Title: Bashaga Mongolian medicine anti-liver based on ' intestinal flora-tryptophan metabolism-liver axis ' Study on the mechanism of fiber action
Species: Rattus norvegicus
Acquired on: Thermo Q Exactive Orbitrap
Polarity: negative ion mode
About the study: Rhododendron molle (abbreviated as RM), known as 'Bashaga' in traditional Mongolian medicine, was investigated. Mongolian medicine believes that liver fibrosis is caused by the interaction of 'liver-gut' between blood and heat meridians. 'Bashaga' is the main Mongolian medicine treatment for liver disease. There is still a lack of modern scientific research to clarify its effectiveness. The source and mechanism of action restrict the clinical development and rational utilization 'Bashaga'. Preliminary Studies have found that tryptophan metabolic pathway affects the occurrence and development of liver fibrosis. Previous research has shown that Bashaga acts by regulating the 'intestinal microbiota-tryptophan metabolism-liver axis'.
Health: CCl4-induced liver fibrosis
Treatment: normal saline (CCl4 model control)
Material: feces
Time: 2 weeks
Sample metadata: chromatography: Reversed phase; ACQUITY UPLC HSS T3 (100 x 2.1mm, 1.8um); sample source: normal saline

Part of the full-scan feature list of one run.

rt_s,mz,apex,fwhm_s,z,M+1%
299,647.2518,1.9e4,13,-,-
299,128.0341,1.8e4,28,-,-
301,551.1949,3.6e4,18,-,-
301,492.7712,2.3e4,37,-,-
301,181.9166,2.1e4,13,-,-
301,263.8661,2.1e4,18,-,-
301,189.9308,1.8e4,22,-,-
301,100.9521,1.6e4,22,-,-
303,399.1845,1.7e5,11,-,-
303,377.2333,7.8e4,42,-,-
303,503.2321,7.7e4,7,-,-
303,362.7144,5.1e4,59,-,-
303,423.2060,3.5e4,20,-,-
303,473.2521,3.4e4,15,-,-
303,116.0241,2.8e4,35,-,-
303,226.9087,2.2e4,22,-,-
303,443.2801,2.0e4,41,-,-
305,451.2701,3.8e5,13,1,25
305,359.1898,3.8e5,9,1,17
305,538.2924,1.9e5,13,-,-
305,349.2021,1.0e5,11,-,-
305,287.7466,9.1e4,41,-,-
305,457.2962,6.1e4,15,-,-
305,401.2007,4.8e4,9,-,-
305,343.1762,2.3e4,15,-,-
305,483.2968,1.9e4,15,-,-
308,377.2003,2.7e5,11,-,-
308,553.2844,1.1e5,11,-,-
308,719.4133,4.5e4,17,-,-
308,555.3536,3.7e4,46,-,-
308,383.2074,3.2e4,11,-,-
308,361.2052,1.9e4,9,-,-
310,535.3640,2.3e5,11,1,34
310,391.1552,1.9e5,7,-,-
310,259.1914,1.3e5,11,-,-
310,463.3068,9.1e4,96,1,39
310,485.2909,8.7e4,13,-,-
310,293.6301,5.6e4,20,-,-
310,445.2959,4.4e4,24,-,-
310,245.1757,2.8e4,13,-,-
310,117.0180,2.3e4,50,-,-
310,184.9015,2.3e4,26,-,-
310,237.1856,1.9e4,11,-,-
310,479.2634,1.5e4,9,-,-
310,164.0343,1.5e4,15,-,-
310,115.0388,1.4e4,17,-,-
312,596.3233,1.7e5,22,-,-
312,311.1864,1.3e5,9,-,-
312,249.1130,1.2e5,9,-,-
312,567.2999,9.7e4,11,-,-
312,811.4839,8.2e4,9,-,-
312,314.8175,4.9e4,39,-,-
312,482.7892,3.1e4,57,-,-
312,296.8513,2.7e4,17,-,-
312,337.8615,2.5e4,57,-,-
312,149.0233,2.1e4,50,-,-
312,555.2984,1.7e4,22,-,-
312,225.8970,1.6e4,17,-,-
312,190.8579,1.4e4,17,-,-
314,495.3326,1.3e5,13,1,34
314,447.3117,8.8e4,13,-,-
314,498.2820,5.6e4,9,-,-
314,421.1895,4.9e4,9,-,-
314,439.2703,2.7e4,26,-,-
314,252.7776,2.2e4,24,-,-
316,459.2731,3.8e5,9,1,24
316,473.3276,3.3e5,11,1,35
316,551.3046,3.3e5,30,-,-
316,126.9038,2.7e5,52,-,-
316,552.1271,2.4e5,11,1,24
316,135.9698,2.3e5,11,-,-
316,580.1976,2.2e5,11,1,34
316,224.8030,2.1e5,11,-,-
316,164.8351,1.7e5,61,-,-
316,554.2041,1.6e5,9,-,-
316,461.2909,1.6e5,11,1,25
316,311.1500,1.1e5,9,-,-
316,371.1500,1.1e5,9,-,-
316,535.2203,9.9e4,9,-,-
316,208.9358,9.1e4,46,-,-
316,225.0552,9.0e4,13,-,-
316,179.8410,7.4e4,11,-,-
316,159.8776,7.4e4,59,-,-
316,493.3536,7.2e4,13,1,42
316,139.8716,7.1e4,11,-,-
316,177.8439,6.7e4,11,-,-
316,211.8820,6.5e4,11,-,-
316,457.2809,6.0e4,22,-,-
316,158.8457,5.9e4,13,-,-
316,527.2642,5.8e4,11,-,-
316,556.1213,5.5e4,9,-,-
316,555.3309,5.3e4,26,-,-
316,521.2429,5.3e4,7,-,-
316,552.2039,4.7e4,15,-,-
316,573.1964,4.7e4,11,-,-
316,316.7388,4.4e4,9,-,-
316,356.0472,4.1e4,20,-,-
316,525.2888,3.7e4,46,-,-
316,700.1352,3.3e4,11,-,-
316,328.0522,3.3e4,20,-,-
316,136.0505,3.2e4,22,-,-
316,228.7983,3.2e4,9,-,-
316,129.0181,3.0e4,100,-,-
316,507.2963,2.9e4,26,-,-
316,168.8353,2.8e4,13,-,-
316,243.1964,2.7e4,20,-,-
318,174.9552,3.9e5,203,-,-
318,410.2312,3.8e5,15,1,22
318,128.0090,2.2e5,85,-,-
318,421.1658,2.0e5,9,-,-
318,381.1718,1.9e5,9,-,-
318,191.9455,1.6e5,102,-,-
318,393.1953,1.2e5,9,-,-
318,578.2191,1.2e5,13,1,44
318,605.2033,1.2e5,13,-,-
318,226.8007,1.1e5,15,-,-
318,683.1456,1.1e5,11,1,36
318,285.2071,1.0e5,13,-,-
318,383.2418,1.0e5,9,-,-
318,145.8611,9.5e4,15,-,-
318,582.2135,9.0e4,13,-,-
318,477.3223,8.8e4,26,1,39
318,279.1578,7.9e4,6,-,-
318,519.3327,7.7e4,11,-,-
318,185.8648,6.8e4,26,-,-
318,136.8620,6.3e4,11,-,-
318,541.2108,5.6e4,9,-,-
318,265.1446,4.6e4,13,-,-
318,549.2888,4.2e4,7,-,-
318,516.3078,3.7e4,24,-,-
321,313.2384,2.3e5,15,1,22
321,549.1035,2.1e5,9,-,-
321,497.3489,1.0e5,13,1,27
321,177.0912,9.9e4,9,-,-
321,897.4847,7.8e4,11,-,-
321,535.2732,7.1e4,15,1,41
321,403.2851,5.3e4,6,-,-
321,491.3013,4.6e4,17,-,-
321,123.0075,4.4e4,13,-,-
321,197.8164,4.1e4,20,-,-
321,130.0399,3.2e4,17,-,-
321,329.0282,3.1e4,9,-,-
321,164.9263,2.8e4,39,-,-
323,459.1790,1.5e5,9,-,-
323,269.1758,1.1e5,9,-,-
323,449.2909,8.6e4,15,-,-
323,469.3286,7.8e4,6,-,-
323,732.3574,7.2e4,6,-,-
323,505.3537,5.6e4,13,-,-
325,501.3224,2.2e5,11,1,34
325,554.3231,7.6e4,24,-,-
325,487.1737,6.6e4,11,-,-
325,280.9828,2.6e4,37,-,-
327,593.3343,3.6e5,13,1,41
327,617.3317,3.2e5,9,-,-
327,921.4843,2.2e5,9,1,46
327,631.3270,1.8e5,9,-,-
327,721.4291,1.8e5,20,1,49
327,407.2107,1.6e5,9,-,-
327,680.3272,1.4e5,9,-,-
327,488.3463,1.3e5,9,-,-
327,552.3080,9.9e4,22,-,-
327,695.2749,9.5e4,9,-,-
327,146.9603,9.1e4,190,-,-
327,649.2688,8.9e4,9,-,-
327,491.2103,8.7e4,9,-,-
327,497.2941,6.5e4,9,-,-
327,399.1845,6.1e4,17,-,-
327,549.2525,5.8e4,11,-,-
327,533.3480,5.7e4,9,-,-
327,591.3188,5.3e4,13,-,-
327,459.1146,5.1e4,15,-,-
327,201.1489,3.8e4,9,-,-
327,307.1117,3.3e4,28,-,-
327,291.7406,1.3e4,13,-,-
329,193.8148,3.6e5,144,-,-
329,375.1943,8.3e4,9,-,-
329,403.2491,7.1e4,9,-,-
329,493.3170,6.0e4,13,-,-
329,203.7984,5.7e4,11,-,-
329,120.8976,5.3e4,89,-,-
329,519.2781,4.9e4,9,-,-
329,241.7576,4.3e4,57,-,-
329,698.9097,3.9e4,20,-,-
329,423.1847,3.7e4,11,-,-
329,268.7790,3.4e4,46,-,-
329,243.7549,3.3e4,26,-,-
329,239.7602,2.6e4,39,-,-
329,539.3585,2.6e4,33,-,-
329,773.3789,2.4e4,13,-,-
329,655.4420,2.1e4,41,-,-
332,407.2802,3.9e5,11,-,-
332,511.3280,6.9e4,13,-,-
332,175.9586,1.6e4,22,-,-
332,192.9582,1.5e4,22,-,-
334,221.1541,2.6e5,11,-,-
334,454.0173,1.4e5,9,-,-
334,891.4738,1.3e5,9,-,-
334,456.0142,1.3e5,9,-,-
334,465.2975,1.2e5,11,-,-
